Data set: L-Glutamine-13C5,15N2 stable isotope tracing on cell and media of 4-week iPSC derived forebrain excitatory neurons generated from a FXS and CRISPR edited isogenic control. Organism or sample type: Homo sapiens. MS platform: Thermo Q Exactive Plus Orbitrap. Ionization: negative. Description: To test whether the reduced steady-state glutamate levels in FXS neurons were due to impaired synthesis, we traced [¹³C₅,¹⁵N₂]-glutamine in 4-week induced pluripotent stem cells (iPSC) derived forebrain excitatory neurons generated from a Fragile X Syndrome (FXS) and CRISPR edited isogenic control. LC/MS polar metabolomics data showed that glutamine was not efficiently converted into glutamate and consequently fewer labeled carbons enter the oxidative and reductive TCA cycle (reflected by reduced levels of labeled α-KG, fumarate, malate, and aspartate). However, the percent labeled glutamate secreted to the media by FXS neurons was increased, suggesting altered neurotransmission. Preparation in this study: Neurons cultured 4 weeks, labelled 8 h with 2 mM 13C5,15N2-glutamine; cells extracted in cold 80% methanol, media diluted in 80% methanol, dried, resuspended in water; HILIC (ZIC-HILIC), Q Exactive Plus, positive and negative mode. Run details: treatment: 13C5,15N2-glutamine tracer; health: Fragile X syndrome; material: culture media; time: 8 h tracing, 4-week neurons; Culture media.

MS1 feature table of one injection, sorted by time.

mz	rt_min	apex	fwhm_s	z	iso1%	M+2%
233.104	6.13	1.6e5	33	-	-	-
323.138	6.13	1.5e5	7	-	-	-
280.132	6.13	1.5e5	24	-	-	-
224.069	6.13	1.4e5	4	-	-	-
228.932	6.13	1.3e5	32	-	-	-
254.069	6.13	1.2e5	4	-	-	-
221.058	6.13	1.2e5	4	-	-	-
246.063	6.13	1.2e5	4	-	-	-
89.013	6.16	9.2e5	59	-	-	-
159.030	6.16	9.0e5	47	-	-	-
174.078	6.16	8.9e5	56	-	-	-
182.047	6.16	6.1e5	40	-	-	-
170.046	6.16	5.8e5	31	-	-	-
172.051	6.16	5.4e5	31	-	-	-
215.093	6.16	5.4e5	49	-	-	-
218.104	6.16	5.1e5	26	-	-	-
117.045	6.16	5.0e5	59	-	-	-
153.030	6.16	4.2e5	49	-	-	-
168.041	6.16	3.6e5	24	-	-	-
106.044	6.16	3.2e5	9	-	-	-
187.098	6.16	3.0e5	56	-	-	-
124.039	6.16	2.8e5	114	-	-	-
188.046	6.16	2.8e5	40	-	-	-
163.069	6.16	2.6e5	23	-	-	-
123.038	6.16	2.5e5	24	-	-	-
149.071	6.16	2.4e5	60	-	-	-
163.050	6.16	2.4e5	39	-	-	-
207.052	6.16	2.2e5	24	-	-	-
145.015	6.16	2.1e5	19	-	-	-
160.087	6.16	1.9e5	26	-	-	-
147.075	6.16	1.9e5	14	-	-	-
125.054	6.16	1.8e5	11	-	-	-
196.072	6.16	1.7e5	11	-	-	-
174.086	6.16	1.7e5	10	-	-	-
214.092	6.16	1.3e5	7	-	-	-
205.073	6.18	9.4e5	56	-	-	-
232.084	6.18	6.0e5	17	-	-	-
229.084	6.18	5.7e5	26	-	-	-
224.094	6.18	4.9e5	42	1	5	-
230.068	6.18	4.8e5	16	-	-	-
246.100	6.18	4.1e5	20	-	-	-
252.100	6.18	4.1e5	26	1	5	-
267.100	6.18	4.1e5	26	-	-	-
249.089	6.18	3.5e5	10	-	-	-
222.078	6.18	3.4e5	26	-	-	-
151.025	6.18	3.1e5	24	-	-	-
234.100	6.18	3.1e5	9	-	-	-
281.116	6.18	3.0e5	24	-	-	-
271.095	6.18	2.9e5	9	-	-	-
239.069	6.18	2.9e5	20	-	-	-
258.100	6.18	2.8e5	20	-	-	-
257.079	6.18	2.6e5	9	-	-	-
229.073	6.18	2.6e5	9	-	-	-
283.095	6.18	2.5e5	9	-	-	-
201.041	6.18	2.5e5	33	-	-	-
238.073	6.18	2.4e5	24	-	-	-
245.079	6.18	2.4e5	10	-	-	-
241.121	6.18	2.3e5	22	-	-	-
256.095	6.18	2.3e5	10	-	-	-
226.084	6.18	2.3e5	26	-	-	-
256.084	6.18	2.2e5	36	-	-	-
250.085	6.18	2.2e5	18	-	-	-
254.116	6.18	2.0e5	8	-	-	-
252.089	6.18	1.9e5	17	-	-	-
279.100	6.18	1.8e5	40	-	-	-
287.127	6.18	1.8e5	10	-	-	-
185.057	6.18	1.8e5	17	-	-	-
254.080	6.18	1.7e5	4	-	-	-
270.100	6.18	1.7e5	11	-	-	-
272.116	6.18	1.6e5	13	-	-	-
266.080	6.18	1.6e5	4	-	-	-
301.106	6.18	1.6e5	4	-	-	-
248.115	6.18	1.6e5	7	-	-	-
243.089	6.18	1.5e5	9	-	-	-
223.083	6.18	1.5e5	9	-	-	-
309.122	6.18	1.5e5	9	-	-	-
265.121	6.18	1.5e5	53	-	-	-
236.079	6.18	1.4e5	4	-	-	-
298.106	6.18	1.4e5	10	-	-	-
279.112	6.18	1.4e5	10	-	-	-
299.127	6.18	1.4e5	11	-	-	-
293.116	6.18	1.4e5	4	-	-	-
292.096	6.18	1.4e5	11	-	-	-
259.131	6.18	1.3e5	6	-	-	-
256.103	6.18	1.3e5	4	-	-	-
324.122	6.18	1.3e5	10	-	-	-
293.127	6.18	1.3e5	11	-	-	-
320.127	6.18	1.2e5	4	-	-	-
274.095	6.18	1.2e5	4	-	-	-
242.088	6.18	1.2e5	4	-	-	-
273.075	6.18	1.2e5	4	-	-	-
191.019	6.20	8.5e5	19	-	-	-
162.959	6.20	2.7e5	40	-	-	-
129.018	6.23	9.7e5	17	-	-	-
96.044	6.23	3.4e5	42	-	-	-
106.036	6.23	2.6e5	9	-	-	-
265.148	6.23	1.5e5	77	-	-	-
113.034	6.25	8.7e5	49	-	-	-
115.014	6.25	8.0e5	32	-	-	-
96.008	6.25	7.6e5	49	-	-	-
94.029	6.25	7.4e5	59	-	-	-
110.043	6.25	7.2e5	57	-	-	-
137.046	6.25	6.5e5	40	-	-	-
98.035	6.25	5.9e5	49	-	-	-
94.040	6.25	5.2e5	23	-	-	-
84.027	6.25	4.6e5	46	-	-	-
121.003	6.25	4.3e5	23	-	-	-
100.003	6.25	4.1e5	34	-	-	-
106.048	6.25	4.0e5	14	-	-	-
119.035	6.25	4.0e5	24	-	-	-
123.030	6.25	4.0e5	49	-	-	-
126.030	6.25	3.9e5	49	-	-	-
137.071	6.25	3.4e5	57	-	-	-
153.066	6.25	2.7e5	57	-	-	-
112.003	6.25	2.5e5	11	-	-	-
204.052	6.25	2.3e5	14	-	-	-
176.093	6.25	2.3e5	43	-	-	-
109.051	6.25	2.2e5	14	-	-	-
85.039	6.25	2.1e5	17	-	-	-
195.052	6.25	2.1e5	6	-	-	-
171.102	6.25	2.0e5	75	-	-	-
96.032	6.25	1.9e5	23	-	-	-
96.019	6.25	1.9e5	20	-	-	-
211.062	6.25	1.7e5	29	-	-	-
163.025	6.25	1.7e5	11	-	-	-
120.032	6.25	1.7e5	6	-	-	-
161.054	6.25	1.6e5	7	-	-	-
147.019	6.25	1.4e5	7	-	-	-
88.039	6.28	3.5e5	114	-	-	-
121.028	6.30	4.7e5	7	-	-	-
206.068	6.35	3.0e5	40	-	-	-
84.044	6.35	1.7e5	31	-	-	-
147.075	6.35	1.6e5	21	-	-	-
117.068	6.35	1.6e5	11	-	-	-
165.066	6.35	1.4e5	9	-	-	-
143.082	6.35	1.3e5	14	-	-	-
152.995	6.37	3.4e5	19	-	-	-
254.105	6.37	2.9e5	9	1	5	-
131.060	6.37	2.8e5	57	-	-	-
253.121	6.37	2.4e5	13	-	-	-
296.127	6.37	2.3e5	13	-	-	-
217.084	6.37	2.2e5	30	-	-	-
285.111	6.37	2.2e5	37	-	-	-
216.052	6.37	2.2e5	13	-	-	-
198.042	6.37	1.9e5	21	-	-	-
199.081	6.37	1.9e5	21	-	-	-
145.015	6.37	1.8e5	9	-	-	-
260.115	6.37	1.8e5	38	-	-	-
130.050	6.37	1.7e5	14	-	-	-
144.043	6.37	1.6e5	6	-	-	-
271.132	6.37	1.6e5	23	-	-	-
206.057	6.37	1.6e5	21	-	-	-
156.031	6.37	1.6e5	24	-	-	-
185.057	6.37	1.5e5	26	-	-	-
262.095	6.37	1.4e5	4	-	-	-
173.065	6.37	1.4e5	7	-	-	-
129.029	6.37	1.4e5	11	-	-	-
126.066	6.37	1.2e5	16	-	-	-
106.043	6.40	2.7e5	11	-	-	-
123.038	6.40	2.4e5	6	-	-	-
127.014	6.40	1.9e5	24	-	-	-
163.069	6.40	1.7e5	26	-	-	-
164.071	6.40	1.7e5	6	-	-	-
178.081	6.40	1.5e5	9	-	-	-
125.054	6.40	1.4e5	14	-	-	-
138.019	6.40	1.3e5	20	-	-	-
148.087	6.40	1.3e5	13	-	-	-
196.072	6.40	1.2e5	6	-	-	-
121.087	6.42	3.1e5	16	-	-	-
255.132	6.42	2.0e5	11	-	-	-
100.984	6.42	1.5e5	59	-	-	-
157.086	6.44	1.9e5	63	-	-	-
126.055	6.44	1.7e5	24	-	-	-
282.085	6.44	1.4e5	11	-	-	-
133.065	6.44	1.3e5	9	-	-	-
154.946	6.47	6.0e5	69	-	-	-
121.029	6.47	4.5e5	10	-	-	-
72.992	6.49	1.9e5	16	-	-	-
235.121	6.51	2.3e5	77	-	-	-
211.081	6.51	1.5e5	7	-	-	-
145.059	6.51	1.3e5	10	-	-	-
173.065	6.51	1.3e5	13	-	-	-
148.014	6.51	1.2e5	17	-	-	-
143.070	6.54	1.9e5	59	-	-	-
115.058	6.56	1.5e5	21	-	-	-
164.071	6.56	1.4e5	42	-	-	-
128.009	6.56	1.2e5	11	-	-	-
317.099	6.59	3.8e5	9	1	6	-
131.090	6.59	1.5e5	44	-	-	-
308.013	6.59	1.4e5	23	-	-	-
119.072	6.61	2.6e5	13	-	-	-
128.932	6.61	1.8e5	40	-	-	-
204.077	6.61	1.4e5	10	-	-	-
192.041	6.61	1.4e5	11	-	-	-
140.985	6.66	1.7e5	46	-	-	-
165.066	6.66	1.6e5	11	-	-	-
195.052	6.66	1.2e5	9	-	-	-
405.105	6.66	3.1e5	14	-	-	-
169.097	6.68	2.3e5	73	-	-	-
163.039	6.68	2.0e5	13	-	-	-
